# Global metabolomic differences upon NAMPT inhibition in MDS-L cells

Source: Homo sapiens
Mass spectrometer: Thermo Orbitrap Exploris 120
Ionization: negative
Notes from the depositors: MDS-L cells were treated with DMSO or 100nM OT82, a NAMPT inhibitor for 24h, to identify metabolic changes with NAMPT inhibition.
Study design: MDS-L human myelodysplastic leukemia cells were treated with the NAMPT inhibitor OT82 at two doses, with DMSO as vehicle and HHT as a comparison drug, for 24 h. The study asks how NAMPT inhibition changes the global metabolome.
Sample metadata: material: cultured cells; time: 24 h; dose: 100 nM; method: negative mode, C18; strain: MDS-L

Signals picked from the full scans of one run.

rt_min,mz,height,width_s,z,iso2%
2.19,277.181,3.3e5,1,-,-
2.19,169.123,1.9e5,2,-,-
2.19,405.268,1.6e5,7,-,-
2.19,253.181,1.5e5,3,-,-
2.19,359.262,1.1e5,11,-,-
2.19,363.185,1.0e5,6,-,-
2.19,146.035,9.9e4,8,-,-
2.19,869.610,8.6e4,12,-,-
2.19,307.078,8.2e4,2,-,-
2.19,153.869,7.2e4,5,-,-
2.19,169.087,6.5e4,1,-,-
2.19,343.177,6.4e4,4,-,-
2.19,654.360,5.6e4,3,-,-
2.19,261.067,2.3e5,2,-,-
2.19,545.264,1.0e5,5,-,-
2.19,842.592,1.0e5,2,-,-
2.19,521.397,1.0e5,5,-,-
2.19,498.262,8.4e4,1,-,-
2.19,261.985,8.3e4,81,-,-
2.19,598.371,7.6e4,4,-,-
2.19,551.362,7.2e4,2,-,-
2.19,561.437,5.4e4,4,-,-
2.19,277.075,5.0e4,1,-,-
2.19,747.517,4.1e4,3,-,-
2.19,194.082,2.5e5,2,-,-
2.19,339.236,2.0e5,11,-,-
2.19,521.219,1.1e5,10,-,-
2.19,350.237,9.6e4,2,-,-
2.19,481.302,8.5e4,5,-,-
2.19,161.100,7.8e4,2,-,-
2.20,611.402,1.8e5,5,1,-
2.20,549.290,1.0e5,5,-,-
2.20,297.171,9.1e4,2,-,-
2.20,289.087,7.4e4,3,-,-
2.20,590.339,7.1e4,3,-,-
2.20,501.111,6.3e4,4,-,-
2.20,391.289,2.6e5,14,-,-
2.20,349.215,1.0e5,2,-,-
2.20,222.125,1.0e5,2,-,-
2.20,515.235,6.9e4,3,-,-
2.20,345.283,6.0e4,2,-,-
2.20,433.151,5.8e4,2,-,-
2.20,96.009,5.6e4,2,-,-
2.21,426.187,3.4e5,13,-,-
2.21,865.503,2.0e5,2,1,-
2.21,361.278,1.7e5,12,-,-
2.21,354.203,1.4e5,4,-,-
2.21,653.358,1.4e5,11,-,-
2.21,87.045,7.6e4,5,-,-
2.21,309.207,7.5e4,4,-,-
2.21,295.086,7.5e4,2,-,-
2.21,510.263,7.3e4,5,-,-
2.21,531.248,5.8e4,2,-,-
2.21,769.535,5.2e4,2,-,-
2.21,845.610,4.9e4,2,-,-
2.21,407.283,1.6e5,7,-,-
2.21,404.328,9.8e4,3,-,-
2.21,587.239,8.6e4,4,-,-
2.21,371.226,7.6e4,1,-,-
2.21,168.989,6.5e4,2,-,-
2.21,389.182,6.2e4,3,-,-
2.21,134.035,6.0e4,2,-,-
2.21,135.044,5.3e4,3,-,-
2.22,426.877,3.2e5,1,-,-
2.22,357.247,3.0e5,15,-,-
2.22,378.294,2.4e5,8,-,-
2.22,488.895,2.3e5,1,-,-
2.22,392.317,2.3e5,16,-,-
2.22,381.195,1.8e5,7,-,-
2.22,597.368,1.7e5,10,-,-
2.22,393.312,8.5e4,2,-,-
2.22,580.340,7.8e4,5,-,-
2.22,466.310,7.4e4,3,-,-
2.22,269.212,3.6e5,2,-,-
2.22,311.223,2.9e5,2,-,-
2.22,183.139,2.8e5,1,-,-
2.22,432.868,2.2e5,2,-,-
2.22,474.879,1.8e5,1,-,-
2.22,490.892,1.8e5,2,-,-
2.22,316.908,1.4e5,2,-,-
2.22,409.262,1.3e5,9,-,-
2.22,476.876,1.2e5,2,-,-
2.22,472.882,1.0e5,1,-,-
2.22,687.578,7.1e4,8,-,-
2.22,213.077,6.9e4,3,-,-
2.22,243.087,6.8e4,2,-,-
2.22,343.249,6.1e4,2,-,-
2.22,101.061,5.8e4,3,-,-
2.23,299.223,2.3e5,1,-,-
2.23,421.299,1.5e5,7,-,-
2.23,281.249,1.5e5,9,-,-
2.23,387.294,1.1e5,17,-,-
2.23,229.108,8.6e4,2,-,-
2.23,301.166,7.0e4,2,-,-
2.23,342.153,3.1e5,1,-,-
2.23,419.283,2.8e5,2,-,-
2.23,750.545,1.9e5,18,-,-
2.23,535.403,1.7e5,8,-,-
2.23,341.137,1.2e5,2,-,-
2.23,464.851,1.1e5,2,-,-
